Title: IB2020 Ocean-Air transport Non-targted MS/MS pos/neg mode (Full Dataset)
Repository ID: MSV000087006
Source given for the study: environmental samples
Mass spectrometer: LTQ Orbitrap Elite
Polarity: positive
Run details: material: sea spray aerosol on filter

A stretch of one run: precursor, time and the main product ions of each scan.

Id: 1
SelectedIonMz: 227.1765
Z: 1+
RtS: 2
ms2:
  - mz: 227.1749
    intensity: 100
  - mz: 209.1643
    intensity: 41
  - mz: 100.1116
    intensity: 66

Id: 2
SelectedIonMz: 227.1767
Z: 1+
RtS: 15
ms2:
  - mz: 227.1748
    intensity: 100
  - mz: 209.1643
    intensity: 40
  - mz: 100.1116
    intensity: 59

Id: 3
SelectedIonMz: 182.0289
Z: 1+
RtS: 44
ms2:
  - mz: 159.0128
    intensity: 100
  - mz: 144.9972
    intensity: 9
  - mz: 130.9816
    intensity: 4

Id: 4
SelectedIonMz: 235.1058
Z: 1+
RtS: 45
ms2:
  - mz: 235.1062
    intensity: 100
  - mz: 217.1226
    intensity: 2
  - mz: 211.9307
    intensity: 2
  - mz: 207.0539
    intensity: 2
  - mz: 193.1219
    intensity: 2
  - mz: 175.1112
    intensity: 2
  - mz: 151.0385
    intensity: 47
  - mz: 131.9740
    intensity: 12
  - mz: 113.9633
    intensity: 9
  - mz: 111.0532
    intensity: 18

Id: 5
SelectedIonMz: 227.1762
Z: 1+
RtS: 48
ms2:
  - mz: 227.1749
    intensity: 100
  - mz: 209.1643
    intensity: 40
  - mz: 100.1116
    intensity: 67

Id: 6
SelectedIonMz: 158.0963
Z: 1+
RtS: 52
ms2:
  - mz: 158.0962
    intensity: 100
  - mz: 148.0182
    intensity: 3
  - mz: 125.0023
    intensity: 50
  - mz: 106.9916
    intensity: 10
  - mz: 97.0073
    intensity: 10

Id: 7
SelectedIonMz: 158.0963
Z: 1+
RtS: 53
ms2:
  - mz: 158.0961
    intensity: 100
  - mz: 148.0181
    intensity: 3
  - mz: 130.0076
    intensity: 2
  - mz: 125.0022
    intensity: 49
  - mz: 106.9916
    intensity: 9
  - mz: 97.0072
    intensity: 10

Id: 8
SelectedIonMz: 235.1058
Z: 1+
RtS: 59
ms2:
  - mz: 235.1060
    intensity: 100
  - mz: 207.0537
    intensity: 13
  - mz: 163.0279
    intensity: 3
  - mz: 151.0385
    intensity: 44
  - mz: 131.9739
    intensity: 3
  - mz: 111.0531
    intensity: 17

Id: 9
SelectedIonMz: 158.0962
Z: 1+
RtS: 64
ms2:
  - mz: 158.0960
    intensity: 100
  - mz: 148.0181
    intensity: 3
  - mz: 125.0021
    intensity: 52
  - mz: 106.9915
    intensity: 10
  - mz: 97.0072
    intensity: 9

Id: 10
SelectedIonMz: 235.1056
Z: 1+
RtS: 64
ms2:
  - mz: 235.1059
    intensity: 100
  - mz: 151.0385
    intensity: 46
  - mz: 131.9738
    intensity: 3
  - mz: 111.0531
    intensity: 16

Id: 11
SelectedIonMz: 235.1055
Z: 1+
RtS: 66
ms2:
  - mz: 235.1060
    intensity: 100
  - mz: 217.1565
    intensity: 2
  - mz: 151.0385
    intensity: 44
  - mz: 131.9743
    intensity: 2
  - mz: 113.9623
    intensity: 2
  - mz: 111.0531
    intensity: 16

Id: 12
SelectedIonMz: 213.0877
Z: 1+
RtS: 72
ms2:
  - mz: 213.0896
    intensity: 31
  - mz: 195.1355
    intensity: 6
  - mz: 195.1131
    intensity: 6
  - mz: 195.0629
    intensity: 9
  - mz: 167.1056
    intensity: 7
  - mz: 167.0690
    intensity: 10
  - mz: 153.0533
    intensity: 8
  - mz: 151.0724
    intensity: 6
  - mz: 137.0829
    intensity: 36
  - mz: 136.0751
    intensity: 100

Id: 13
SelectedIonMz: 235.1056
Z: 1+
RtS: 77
ms2:
  - mz: 235.1059
    intensity: 100
  - mz: 151.0385
    intensity: 46
  - mz: 131.9737
    intensity: 2
  - mz: 111.0531
    intensity: 16

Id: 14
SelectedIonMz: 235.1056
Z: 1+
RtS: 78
ms2:
  - mz: 235.1058
    intensity: 100
  - mz: 151.0385
    intensity: 44
  - mz: 111.0531
    intensity: 16

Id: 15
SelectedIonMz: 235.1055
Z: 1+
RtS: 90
ms2:
  - mz: 235.1060
    intensity: 100
  - mz: 151.0385
    intensity: 43
  - mz: 111.0532
    intensity: 19

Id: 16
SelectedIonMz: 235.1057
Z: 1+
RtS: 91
ms2:
  - mz: 235.1058
    intensity: 100
  - mz: 151.0384
    intensity: 49
  - mz: 111.0531
    intensity: 17

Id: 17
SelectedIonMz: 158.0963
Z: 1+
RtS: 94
ms2:
  - mz: 158.0960
    intensity: 100
  - mz: 148.0181
    intensity: 2
  - mz: 125.0021
    intensity: 38
  - mz: 106.9914
    intensity: 8
  - mz: 97.0071
    intensity: 8

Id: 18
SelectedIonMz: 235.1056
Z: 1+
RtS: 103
ms2:
  - mz: 235.1060
    intensity: 100
  - mz: 217.0131
    intensity: 2
  - mz: 207.0310
    intensity: 4
  - mz: 151.0386
    intensity: 44
  - mz: 148.9891
    intensity: 2
  - mz: 111.0532
    intensity: 16

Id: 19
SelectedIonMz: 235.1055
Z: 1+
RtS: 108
ms2:
  - mz: 235.1060
    intensity: 100
  - mz: 217.1212
    intensity: 2
  - mz: 217.0132
    intensity: 3
  - mz: 207.0304
    intensity: 7
  - mz: 205.0156
    intensity: 3
  - mz: 151.0385
    intensity: 43
  - mz: 148.9885
    intensity: 3
  - mz: 111.0531
    intensity: 19

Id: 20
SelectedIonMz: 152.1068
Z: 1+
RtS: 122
ms2:
  - mz: 152.1066
    intensity: 100
  - mz: 124.0753
    intensity: 1

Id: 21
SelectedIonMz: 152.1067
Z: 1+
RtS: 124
ms2:
  - mz: 152.1066
    intensity: 100
  - mz: 124.0751
    intensity: 1

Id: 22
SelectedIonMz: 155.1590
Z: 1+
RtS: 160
ms2:
  - mz: 155.1589
    intensity: 100
  - mz: 121.0978
    intensity: 74
  - mz: 92.0602
    intensity: 29
  - mz: 91.0540
    intensity: 16

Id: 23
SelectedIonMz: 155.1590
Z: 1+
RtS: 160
ms2:
  - mz: 155.1589
    intensity: 100
  - mz: 121.0979
    intensity: 74
  - mz: 92.0602
    intensity: 27
  - mz: 91.0540
    intensity: 15

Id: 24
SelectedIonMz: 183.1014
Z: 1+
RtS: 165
ms2:
  - mz: 183.1033
    intensity: 100
  - mz: 165.1469
    intensity: 7
  - mz: 165.0906
    intensity: 33
  - mz: 165.0543
    intensity: 12
  - mz: 155.1063
    intensity: 21
  - mz: 137.0957
    intensity: 18
  - mz: 127.0749
    intensity: 9
  - mz: 125.0593
    intensity: 11
  - mz: 123.0801
    intensity: 25
  - mz: 99.0436
    intensity: 30

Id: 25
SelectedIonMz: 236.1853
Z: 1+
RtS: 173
ms2:
  - mz: 218.1531
    intensity: 100
  - mz: 218.1168
    intensity: 71
  - mz: 218.0791
    intensity: 42
  - mz: 218.0432
    intensity: 24
  - mz: 204.1376
    intensity: 25
  - mz: 204.1007
    intensity: 21
  - mz: 204.0639
    intensity: 20
  - mz: 190.1218
    intensity: 16
  - mz: 190.0854
    intensity: 87
  - mz: 152.0413
    intensity: 31

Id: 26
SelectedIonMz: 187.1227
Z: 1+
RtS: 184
ms2:
  - mz: 187.1224
    intensity: 100
  - mz: 159.1162
    intensity: 1
  - mz: 159.0798
    intensity: 1
  - mz: 159.0430
    intensity: 1
  - mz: 131.0850
    intensity: 1
  - mz: 109.0758
    intensity: 1

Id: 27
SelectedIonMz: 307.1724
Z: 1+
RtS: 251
ms2:
  - mz: 307.1729
    intensity: 85
  - mz: 186.1393
    intensity: 6
  - mz: 185.1359
    intensity: 100

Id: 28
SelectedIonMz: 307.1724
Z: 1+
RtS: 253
ms2:
  - mz: 307.1738
    intensity: 90
  - mz: 185.1357
    intensity: 100

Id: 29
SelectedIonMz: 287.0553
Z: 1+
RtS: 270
ms2:
  - mz: 287.0542
    intensity: 12
  - mz: 282.0501
    intensity: 27
  - mz: 264.0395
    intensity: 100

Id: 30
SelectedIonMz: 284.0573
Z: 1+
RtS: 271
ms2:
  - mz: 284.0576
    intensity: 10
  - mz: 279.0517
    intensity: 14
  - mz: 261.0412
    intensity: 100
  - mz: 252.1701
    intensity: 5
  - mz: 243.0301
    intensity: 5

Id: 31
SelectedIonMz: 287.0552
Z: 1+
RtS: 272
ms2:
  - mz: 287.0547
    intensity: 14
  - mz: 282.0500
    intensity: 29
  - mz: 264.0394
    intensity: 100

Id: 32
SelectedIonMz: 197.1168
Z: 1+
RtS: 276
ms2:
  - mz: 197.1184
    intensity: 100
  - mz: 179.1061
    intensity: 25
  - mz: 161.0955
    intensity: 6
  - mz: 155.1061
    intensity: 82
  - mz: 151.1112
    intensity: 9
  - mz: 137.0956
    intensity: 11
  - mz: 125.0956
    intensity: 10
  - mz: 109.1007
    intensity: 12
  - mz: 107.0850
    intensity: 7
  - mz: 71.0112
    intensity: 6

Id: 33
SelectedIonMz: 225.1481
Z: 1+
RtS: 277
ms2:
  - mz: 225.1503
    intensity: 66
  - mz: 183.1374
    intensity: 100
  - mz: 167.1062
    intensity: 70
  - mz: 165.1269
    intensity: 29
  - mz: 163.0723
    intensity: 30
  - mz: 149.0957
    intensity: 20
  - mz: 123.0800
    intensity: 23
  - mz: 109.0644
    intensity: 25
  - mz: 107.0851
    intensity: 23
  - mz: 99.0436
    intensity: 93

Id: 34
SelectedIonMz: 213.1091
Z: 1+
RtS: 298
ms2:
  - mz: 213.1088
    intensity: 100
  - mz: 195.1387
    intensity: 1
  - mz: 195.1025
    intensity: 1
  - mz: 185.0955
    intensity: 1
  - mz: 185.0594
    intensity: 1
  - mz: 167.1054
    intensity: 1
  - mz: 153.0896
    intensity: 1
  - mz: 149.1320
    intensity: 1
  - mz: 139.0753
    intensity: 1

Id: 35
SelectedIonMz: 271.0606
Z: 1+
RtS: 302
ms2:
  - mz: 271.0604
    intensity: 11
  - mz: 266.0555
    intensity: 21
  - mz: 248.0447
    intensity: 100

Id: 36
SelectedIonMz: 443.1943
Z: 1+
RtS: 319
ms2:
  - mz: 443.1944
    intensity: 12
  - mz: 300.1108
    intensity: 5
  - mz: 295.1034
    intensity: 5
  - mz: 295.0687
    intensity: 7
  - mz: 277.0953
    intensity: 100
  - mz: 277.0583
    intensity: 8
  - mz: 259.0847
    intensity: 34

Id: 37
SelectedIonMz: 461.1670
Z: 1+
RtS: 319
ms2:
  - mz: 461.1728
    intensity: 11
  - mz: 443.1566
    intensity: 19
  - mz: 300.0730
    intensity: 7
  - mz: 295.0677
    intensity: 82
  - mz: 277.0572
    intensity: 100
  - mz: 259.0467
    intensity: 42
  - mz: 203.0204
    intensity: 5
  - mz: 189.0051
    intensity: 16
  - mz: 177.0053
    intensity: 4
  - mz: 174.9905
    intensity: 4

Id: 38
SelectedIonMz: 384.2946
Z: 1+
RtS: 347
ms2:
  - mz: 366.2004
    intensity: 39
  - mz: 366.1319
    intensity: 40
  - mz: 338.1419
    intensity: 41
  - mz: 321.1664
    intensity: 100
  - mz: 307.1148
    intensity: 52
  - mz: 279.1198
    intensity: 44
  - mz: 195.0898
    intensity: 48
  - mz: 170.0158
    intensity: 33
  - mz: 167.0689
    intensity: 36
  - mz: 165.0528
    intensity: 40

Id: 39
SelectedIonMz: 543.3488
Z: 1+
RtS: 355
ms2:
  - mz: 543.3502
    intensity: 76
  - mz: 511.3225
    intensity: 100
  - mz: 479.2960
    intensity: 38
  - mz: 467.3317
    intensity: 4
  - mz: 462.2673
    intensity: 9

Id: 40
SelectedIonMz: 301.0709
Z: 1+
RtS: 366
ms2:
  - mz: 301.0692
    intensity: 31
  - mz: 296.0668
    intensity: 8
  - mz: 282.0506
    intensity: 15
  - mz: 278.0554
    intensity: 100
  - mz: 271.0598
    intensity: 5
  - mz: 264.0398
    intensity: 54
  - mz: 223.0233
    intensity: 14
  - mz: 175.0961
    intensity: 13
  - mz: 111.0786
    intensity: 7
  - mz: 83.0841
    intensity: 5

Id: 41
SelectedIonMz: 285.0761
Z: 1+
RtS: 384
ms2:
  - mz: 285.0723
    intensity: 23
  - mz: 280.0708
    intensity: 10
  - mz: 262.0602
    intensity: 100
  - mz: 244.0490
    intensity: 5
  - mz: 230.0342
    intensity: 7
  - mz: 168.0338
    intensity: 10

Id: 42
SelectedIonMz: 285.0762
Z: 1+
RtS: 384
ms2:
  - mz: 280.0705
    intensity: 11
  - mz: 262.0602
    intensity: 100
  - mz: 244.0492
    intensity: 4
  - mz: 230.0340
    intensity: 7
  - mz: 168.0339
    intensity: 10
  - mz: 95.0850
    intensity: 5

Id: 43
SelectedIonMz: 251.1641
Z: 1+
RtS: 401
ms2:
  - mz: 251.1618
    intensity: 100
  - mz: 233.1527
    intensity: 22
  - mz: 215.1426
    intensity: 7
  - mz: 205.1581
    intensity: 9
  - mz: 193.1219
    intensity: 6
  - mz: 191.1427
    intensity: 10
  - mz: 187.1474
    intensity: 4
  - mz: 181.0832
    intensity: 4
  - mz: 147.1169
    intensity: 4
  - mz: 123.0800
    intensity: 6

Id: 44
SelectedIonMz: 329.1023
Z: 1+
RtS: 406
ms2:
  - mz: 329.1050
    intensity: 20
  - mz: 324.0970
    intensity: 79
  - mz: 306.0864
    intensity: 100
  - mz: 297.1959
    intensity: 5
  - mz: 288.0772
    intensity: 15

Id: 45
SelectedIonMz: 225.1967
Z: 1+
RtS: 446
ms2:
  - mz: 225.1955
    intensity: 100
  - mz: 143.1175
    intensity: 2
  - mz: 100.1116
    intensity: 11

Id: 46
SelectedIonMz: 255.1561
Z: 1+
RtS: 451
ms2:
  - mz: 255.1559
    intensity: 100
  - mz: 237.1826
    intensity: 1
  - mz: 237.1475
    intensity: 1
  - mz: 237.1295
    intensity: 1
  - mz: 237.0912
    intensity: 2
  - mz: 227.1408
    intensity: 1
  - mz: 227.1057
    intensity: 2
  - mz: 213.1264
    intensity: 1
  - mz: 213.0904
    intensity: 1
  - mz: 181.0640
    intensity: 1

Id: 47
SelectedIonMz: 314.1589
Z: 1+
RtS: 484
ms2:
  - mz: 296.1672
    intensity: 95
  - mz: 296.1324
    intensity: 49
  - mz: 290.0128
    intensity: 51
  - mz: 286.1862
    intensity: 45
  - mz: 282.0828
    intensity: 44
  - mz: 219.1370
    intensity: 100
  - mz: 212.0331
    intensity: 60
  - mz: 180.1137
    intensity: 67
  - mz: 151.1113
    intensity: 41
  - mz: 85.0644
    intensity: 37

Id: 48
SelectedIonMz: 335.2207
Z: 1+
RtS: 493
ms2:
  - mz: 335.2177
    intensity: 100
  - mz: 317.2093
    intensity: 13
  - mz: 289.2154
    intensity: 19
  - mz: 277.1430
    intensity: 7
  - mz: 271.2049
    intensity: 16
  - mz: 243.2103
    intensity: 5
  - mz: 227.0911
    intensity: 6
  - mz: 201.1633
    intensity: 9
  - mz: 179.1062
    intensity: 15
  - mz: 133.1008
    intensity: 8

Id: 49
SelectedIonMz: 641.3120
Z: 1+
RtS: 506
ms2:
  - mz: 641.3105
    intensity: 100
  - mz: 495.2523
    intensity: 4
  - mz: 471.1886
    intensity: 13
  - mz: 453.1776
    intensity: 32
  - mz: 441.2055
    intensity: 5
  - mz: 415.1634
    intensity: 3
  - mz: 369.1496
    intensity: 4
  - mz: 301.0957
    intensity: 4
  - mz: 263.0801
    intensity: 6
  - mz: 227.1268
    intensity: 28

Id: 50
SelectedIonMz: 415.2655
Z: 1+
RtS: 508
ms2:
  - mz: 415.2650
    intensity: 39
  - mz: 383.2386
    intensity: 10
  - mz: 229.1400
    intensity: 100

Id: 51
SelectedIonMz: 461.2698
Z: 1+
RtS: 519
ms2:
  - mz: 377.1750
    intensity: 100
  - mz: 376.1670
    intensity: 19

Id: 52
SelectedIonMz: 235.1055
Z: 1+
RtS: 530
ms2:
  - mz: 235.1057
    intensity: 100
  - mz: 152.0421
    intensity: 3
  - mz: 151.0388
    intensity: 53
  - mz: 111.0533
    intensity: 22

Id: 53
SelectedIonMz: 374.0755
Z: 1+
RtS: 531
ms2:
  - mz: 372.1696
    intensity: 29
  - mz: 356.1734
    intensity: 19
  - mz: 354.1589
    intensity: 100
  - mz: 352.1432
    intensity: 39
  - mz: 338.1641
    intensity: 30
  - mz: 336.1476
    intensity: 7
  - mz: 326.1625
    intensity: 8
  - mz: 248.0446
    intensity: 25
  - mz: 232.0495
    intensity: 13
  - mz: 190.0033
    intensity: 9

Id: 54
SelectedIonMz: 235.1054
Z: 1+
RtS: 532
ms2:
  - mz: 235.1055
    intensity: 100
  - mz: 151.0386
    intensity: 46
  - mz: 111.0532
    intensity: 17

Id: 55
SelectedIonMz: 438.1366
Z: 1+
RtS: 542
ms2:
  - mz: 438.1372
    intensity: 24
  - mz: 433.1317
    intensity: 91
  - mz: 415.1207
    intensity: 100
  - mz: 410.1154
    intensity: 39
  - mz: 397.1091
    intensity: 11
  - mz: 392.1040
    intensity: 8
  - mz: 335.1690
    intensity: 5
  - mz: 270.2779
    intensity: 5

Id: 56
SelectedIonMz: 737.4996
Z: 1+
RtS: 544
ms2:
  - mz: 737.4995
    intensity: 100
  - mz: 200.1971
    intensity: 1

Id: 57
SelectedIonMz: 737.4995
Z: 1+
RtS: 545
ms2:
  - mz: 737.4998
    intensity: 100

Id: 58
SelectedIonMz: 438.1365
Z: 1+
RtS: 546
ms2:
  - mz: 438.1424
    intensity: 18
  - mz: 433.1318
    intensity: 68
  - mz: 415.1208
    intensity: 62
  - mz: 410.1156
    intensity: 100
  - mz: 392.1041
    intensity: 16
  - mz: 354.0688
    intensity: 8
  - mz: 313.0292
    intensity: 8
  - mz: 275.1190
    intensity: 10
  - mz: 233.0752
    intensity: 10
  - mz: 219.0599
    intensity: 8

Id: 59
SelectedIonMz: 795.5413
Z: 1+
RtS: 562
ms2:
  - mz: 795.5400
    intensity: 100

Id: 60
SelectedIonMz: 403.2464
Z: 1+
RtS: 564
ms2:
  - mz: 403.2424
    intensity: 90
  - mz: 285.2199
    intensity: 49
  - mz: 267.2096
    intensity: 13
  - mz: 243.1734
    intensity: 19
  - mz: 189.1266
    intensity: 22
  - mz: 175.1113
    intensity: 27
  - mz: 149.0954
    intensity: 10
  - mz: 147.1164
    intensity: 17
  - mz: 147.0799
    intensity: 100
  - mz: 123.1163
    intensity: 39
